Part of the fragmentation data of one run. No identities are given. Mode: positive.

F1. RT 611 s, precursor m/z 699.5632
120.971 | 5
309.136 | 5
579.535 | 130
595.173 | 5
601.514 | 174
639.170 | 14
697.335 | 14
699.567 | 999

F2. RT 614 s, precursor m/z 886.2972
580.828 | 47
581.834 | 538
582.838 | 45
612.883 | 22
613.890 | 282
614.893 | 24
886.294 | 999

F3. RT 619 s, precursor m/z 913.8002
59.063 | 53
521.379 | 23
522.374 | 45
523.393 | 23
596.268 | 55
599.508 | 36
601.512 | 73
608.852 | 202
609.869 | 133
612.862 | 38
612.885 | 115
613.887 | 103
687.758 | 26
838.527 | 43
852.540 | 69
866.580 | 44
896.633 | 33
913.791 | 999

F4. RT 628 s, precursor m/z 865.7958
59.065 | 149
805.614 | 168
848.791 | 86
865.789 | 999

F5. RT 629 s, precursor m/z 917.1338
610.875 | 30
611.879 | 245
612.884 | 999
613.891 | 717
614.894 | 93

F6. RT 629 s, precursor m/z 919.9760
612.884 | 44
613.890 | 508
614.894 | 999
615.897 | 94

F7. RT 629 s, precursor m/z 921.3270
613.889 | 181
614.893 | 638
615.899 | 999
616.901 | 851
633.863 | 41

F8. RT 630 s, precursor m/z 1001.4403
60.083 | 6
100.112 | 8
102.129 | 247
103.132 | 11
612.895 | 5
615.897 | 6
919.279 | 79
1001.436 | 999

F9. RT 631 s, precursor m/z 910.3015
601.522 | 5
604.831 | 8
605.841 | 152
606.846 | 182
607.854 | 169
608.860 | 155
609.867 | 122
610.874 | 95
611.876 | 63
612.889 | 26
613.887 | 13
907.377 | 6
910.303 | 999

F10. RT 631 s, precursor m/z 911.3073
605.841 | 18
606.844 | 158
607.853 | 201
608.861 | 181
609.866 | 165
610.870 | 105
611.880 | 66
612.883 | 45
613.887 | 22
908.383 | 5
911.308 | 999

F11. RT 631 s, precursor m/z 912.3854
606.850 | 74
607.853 | 849
608.859 | 999
609.868 | 860
610.873 | 643
611.877 | 432
612.883 | 284
613.888 | 95
614.889 | 23
909.396 | 28

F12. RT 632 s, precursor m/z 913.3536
607.852 | 92
608.859 | 861
609.866 | 999
610.873 | 851
611.879 | 538
612.886 | 324
613.891 | 163
910.378 | 22

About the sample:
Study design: Human vitreous was collected during surgery from patients with different eye diseases and profiled for amino acids and lipids. The design compares diagnosis groups: epiretinal membrane, proliferative diabetic retinopathy and retinal detachment. No treatments were applied.
Run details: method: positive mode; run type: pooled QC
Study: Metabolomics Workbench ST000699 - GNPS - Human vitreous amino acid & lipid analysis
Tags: Metabolomics Workbench, ST000699, MS analysis
